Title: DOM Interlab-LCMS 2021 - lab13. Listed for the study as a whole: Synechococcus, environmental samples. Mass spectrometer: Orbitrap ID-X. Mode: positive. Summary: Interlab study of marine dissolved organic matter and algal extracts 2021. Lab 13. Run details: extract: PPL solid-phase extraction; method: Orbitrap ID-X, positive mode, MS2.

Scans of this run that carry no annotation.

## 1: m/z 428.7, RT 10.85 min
m/z,Abundance
155.2,21
173.5,28
187.3,52
270.5,100
283.4,46
303.5,19
307.5,18
321.5,18
331.5,19
331.5,27
349.5,32
363.5,21
363.6,21
381.6,42
399.6,17
413.6,17

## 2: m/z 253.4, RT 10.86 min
m/z,Abundance
71.1,8
81.2,16
93.2,12
95.2,14
115.2,4
119.2,8
123.2,8
133.2,10
137.2,24
173.5,9
175.3,11
179.3,45
198.3,8
211.4,8
221.4,14
225.4,19
253.4,100

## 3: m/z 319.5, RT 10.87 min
m/z,Abundance
83.2,19
111.2,28
111.2,20
115.2,100
119.2,28
133.2,28
137.2,22
143.2,32
143.2,39
161.2,20
165.3,26
179.3,35
271.4,30
279.4,28
279.4,84
289.5,21

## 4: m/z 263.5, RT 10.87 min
m/z,Abundance
57.1,43
71.2,39
89.1,100
107.2,5
130.2,7
133.2,13
151.2,51
231.4,2

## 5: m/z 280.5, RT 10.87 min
m/z,Abundance
57.1,25
71.2,25
89.1,72
107.2,4
130.2,3
133.2,14
151.2,100
165.3,2
207.3,3
239.4,4
248.4,3
249.4,5
263.5,7
280.4,4
280.4,2

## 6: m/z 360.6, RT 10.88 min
m/z,Abundance
95.2,3
133.2,3
144.2,4
195.3,5
215.4,4
223.4,10
233.4,8
251.4,55
252.4,8
261.4,6
279.4,100
280.4,16
293.5,6
311.5,9
329.5,4
360.6,5
360.7,6

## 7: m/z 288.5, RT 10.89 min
m/z,Abundance
57.1,38
81.2,14
83.2,23
85.1,26
93.2,12
101.1,34
115.2,11
119.2,22
137.2,27
161.3,15
175.3,17
193.4,46
203.3,17
211.4,15
221.4,84
239.4,66
288.6,21
288.6,100

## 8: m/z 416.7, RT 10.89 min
m/z,Abundance
95.2,13
107.2,16
109.2,19
121.2,13
219.4,64
275.4,33
289.5,20
317.5,100
318.5,17
335.5,15
335.5,12
349.5,41
367.5,22
367.6,25
385.5,13
416.6,16
416.7,12

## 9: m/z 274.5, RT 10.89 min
m/z,Abundance
81.2,6
95.2,10
119.2,7
133.2,6
137.3,5
147.3,5
161.3,33
171.3,7
179.3,27
189.3,15
207.3,33
225.4,6
239.4,19
243.4,100
257.4,8
274.5,6

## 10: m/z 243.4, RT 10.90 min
m/z,Abundance
55.1,6
81.2,35
83.2,14
95.2,51
105.2,18
119.2,27
123.2,24
133.2,21
135.3,13
137.3,19
161.3,100
171.3,31
179.3,56
189.3,40
207.3,20
225.4,35
243.4,100

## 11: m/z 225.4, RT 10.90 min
m/z,Abundance
55.1,17
55.1,35
67.1,34
69.1,30
81.2,95
93.2,42
95.2,99
100.1,9
105.2,42
114.1,12
117.1,15
118.1,48
119.2,55
123.2,41
133.2,36
140.1,5
141.1,12
144.1,8
147.3,29
161.3,100
162.1,19
171.3,37
179.3,44
185.2,8
189.3,41
225.4,66

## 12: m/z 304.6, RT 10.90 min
m/z,Abundance
58.1,13
91.1,41
92.1,1
212.4,25
213.5,1
304.6,100

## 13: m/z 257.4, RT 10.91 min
m/z,Abundance
81.2,20
95.2,32
105.2,13
119.2,17
123.2,17
133.2,15
135.3,9
137.3,12
147.3,11
161.3,75
171.3,23
179.3,45
189.3,34
207.3,34
225.4,34
243.4,100

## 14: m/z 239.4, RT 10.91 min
m/z,Abundance
55.1,6
57.1,30
81.1,3
81.2,21
85.1,5
85.1,24
93.2,23
95.2,24
101.1,5
119.2,22
123.2,35
147.3,20
161.3,33
165.3,41
179.3,63
189.3,33
193.4,32
207.3,100
221.4,25
239.4,57

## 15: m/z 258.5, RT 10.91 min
m/z,Abundance
55.1,1
57.1,5
58.1,51
62.1,7
81.2,5
95.2,7
96.2,6
120.2,5
161.3,5
162.3,22
172.3,6
180.3,13
190.3,10
208.3,10
240.5,6
244.4,41
258.5,100

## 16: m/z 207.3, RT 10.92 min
m/z,Abundance
60.9,3
67.1,17
81.2,34
85.0,14
91.1,17
93.2,16
95.2,35
103.1,3
105.2,25
109.2,20
119.2,25
123.2,24
133.2,17
147.3,40
161.3,35
171.3,22
179.3,56
189.3,50
207.3,100

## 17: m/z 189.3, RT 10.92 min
m/z,Abundance
55.1,6
55.1,7
91.1,9
105.2,11
107.0,5
119.2,10
126.2,4
127.1,3
129.2,9
133.2,11
143.2,5
146.8,3
146.9,4
147.2,8
147.3,7
161.3,5
162.1,3
171.3,14
173.5,5
173.5,5
189.2,3
189.3,14
189.3,100
189.4,8

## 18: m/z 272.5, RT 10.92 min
m/z,Abundance
57.1,5
69.1,8
81.2,10
83.2,8
95.2,15
97.2,6
107.2,7
109.2,5
121.2,11
177.3,17
187.3,6
194.4,15
195.4,9
212.4,5
240.4,100
272.6,9

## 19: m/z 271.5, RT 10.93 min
m/z,Abundance
57.1,36
81.2,18
85.1,25
93.2,22
95.2,28
119.2,20
133.2,18
175.3,46
193.4,90
203.3,18
221.4,100
239.4,18
240.4,37
271.4,18
271.4,19
271.6,21

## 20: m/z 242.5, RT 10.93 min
m/z,Abundance
55.1,6
57.1,18
81.2,37
95.2,50
105.2,19
116.1,4
119.2,25
123.2,23
132.1,5
133.2,21
137.3,20
147.3,18
160.1,6
161.3,100
171.3,27
179.3,56
189.3,37
207.3,24
225.4,42
242.5,84

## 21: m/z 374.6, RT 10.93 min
m/z,Abundance
95.2,13
107.2,11
111.2,12
115.2,11
133.2,9
153.2,10
187.3,25
211.4,14
229.4,43
247.4,100
248.4,18
257.4,22
261.4,30
275.4,39
293.5,45
307.5,29
325.5,32

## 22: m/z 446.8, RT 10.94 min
m/z,Abundance
136.2,100
137.2,3
279.5,3
446.8,67

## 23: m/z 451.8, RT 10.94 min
m/z,Abundance
268.5,100
269.5,15
385.6,2
403.6,4
403.6,2
417.6,2
435.6,3
435.7,2
451.8,17

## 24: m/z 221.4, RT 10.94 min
m/z,Abundance
69.1,6
85.1,4
95.2,5
105.2,5
112.1,2
119.2,12
120.2,6
123.2,7
133.2,16
151.2,15
153.1,1
161.3,35
165.3,5
173.5,6
175.3,8
181.2,1
193.4,5
203.3,5
221.3,5
221.4,100

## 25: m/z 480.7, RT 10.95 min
m/z,Abundance
95.2,15
109.2,15
119.2,14
173.5,23
175.3,14
195.3,15
271.5,100
355.5,16
373.6,17
397.6,14
401.6,19
405.6,17
415.6,20
415.6,29
419.7,10
429.7,10
433.6,36
433.7,40
434.7,11
447.6,18
447.7,38
447.7,12
448.7,12
464.7,33
465.7,17
465.7,26
465.7,12
466.7,15

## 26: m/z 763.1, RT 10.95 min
m/z,Abundance
109.2,8
123.2,10
137.2,11
147.3,9
159.2,7
161.3,7
173.3,7
173.5,36
201.3,10
203.3,8
221.5,6
285.4,8
285.8,6
311.5,7
419.6,9
435.6,8
437.7,14
439.7,6
447.7,15
455.7,42
456.7,11
457.7,10
465.7,30
466.7,15
473.7,24
474.7,17
483.7,91
484.7,39
501.7,100
502.7,39
551.1,7
728.0,7
729.0,7
746.1,12
763.1,35
763.2,12

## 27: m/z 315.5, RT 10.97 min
m/z,Abundance
69.1,62
81.2,51
95.2,73
107.2,41
109.2,70
121.2,55
151.3,61
191.4,49
209.4,88
219.4,71
237.4,100
247.4,46
251.4,48
265.4,44
283.5,57
315.5,51

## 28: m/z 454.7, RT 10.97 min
m/z,Abundance
89.1,87
107.2,42
109.2,36
133.2,48
173.5,63
195.3,37
329.5,38
347.5,43
357.5,44
361.6,44
375.6,39
389.6,69
407.6,36
407.6,100
415.6,37
421.6,58
439.7,33
439.8,55

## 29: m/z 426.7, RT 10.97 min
m/z,Abundance
95.2,24
119.2,28
163.2,29
255.4,33
299.5,40
317.5,28
317.5,31
331.5,37
345.5,26
349.5,34
359.5,48
377.5,39
377.6,100
391.6,25
391.6,51
409.6,61

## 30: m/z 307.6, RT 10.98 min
m/z,Abundance
69.1,9
71.2,50
89.1,100
95.2,7
133.2,33
177.3,7
177.3,9
195.3,23
219.4,7
247.4,7
275.4,12
275.5,8
289.5,7
307.5,17
307.5,8
307.6,15

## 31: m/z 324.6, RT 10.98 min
m/z,Abundance
71.2,38
81.2,11
89.1,100
95.2,13
107.2,11
121.2,13
133.2,38
145.2,11
195.3,44
247.4,13
261.4,23
265.4,18
275.4,16
293.5,37
307.5,12
307.6,78

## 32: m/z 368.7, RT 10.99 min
m/z,Abundance
71.2,23
89.1,60
133.2,31
177.3,9
239.4,16
259.4,12
268.5,28
270.5,11
287.4,9
288.6,100
289.6,17
291.4,9
319.5,14
351.5,9
351.6,43
368.6,63

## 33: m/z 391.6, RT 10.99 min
m/z,Abundance
101.2,53
119.2,48
129.2,100
133.2,52
137.2,49
149.2,35
165.3,88
179.3,78
197.3,66
211.3,56
229.4,54
243.4,51
255.4,43
315.5,44
343.5,67
375.6,73
375.6,49

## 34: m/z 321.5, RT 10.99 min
m/z,Abundance
81.2,30
101.2,37
121.2,33
135.2,26
173.3,28
193.3,31
219.4,32
219.4,34
261.4,35
261.4,58
271.4,52
289.5,100
290.5,80
303.5,37
321.5,44
321.5,80

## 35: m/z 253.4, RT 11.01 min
m/z,Abundance
57.1,23
81.2,18
93.2,10
95.2,14
107.2,11
121.2,11
123.2,12
123.2,11
133.2,16
173.5,15
175.3,25
193.4,11
198.3,15
221.4,24
225.4,19
253.4,100

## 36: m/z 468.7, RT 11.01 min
m/z,Abundance
95.2,28
133.2,25
184.3,66
313.5,27
341.5,31
359.5,45
369.5,30
373.6,39
387.6,38
391.6,28
401.6,76
401.6,26
405.6,25
415.7,18
419.6,36
419.6,100
419.7,28
420.6,33
433.7,62
433.7,42
451.7,61
468.7,18
468.8,19

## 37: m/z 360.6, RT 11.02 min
m/z,Abundance
95.1,6
109.2,3
177.3,4
219.4,15
233.4,8
237.4,8
251.4,42
252.4,7
261.4,100
262.4,17
279.4,16
293.5,81
294.5,16
311.5,9
325.5,11
329.5,4

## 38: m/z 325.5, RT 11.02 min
m/z,Abundance
81.2,21
85.1,29
95.1,22
95.2,23
97.2,19
107.2,21
125.2,33
203.3,19
215.4,32
219.4,21
233.4,29
251.4,29
261.4,100
265.4,19
275.5,21
293.5,96

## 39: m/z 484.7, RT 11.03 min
m/z,Abundance
121.2,38
123.2,30
133.2,37
145.2,30
187.3,29
357.5,39
375.6,32
385.6,31
389.6,30
399.6,32
403.6,38
403.6,33
407.6,29
417.6,61
417.6,48
435.6,100
435.7,51
436.7,22
449.7,51
449.7,40
467.7,39
484.8,34
484.9,42

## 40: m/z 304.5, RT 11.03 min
m/z,Abundance
81.2,6
111.2,17
123.2,4
145.2,4
149.3,6
159.3,5
167.3,28
177.3,8
187.3,5
195.3,16
205.3,13
223.4,18
241.4,100
242.4,6
255.4,31
304.6,4
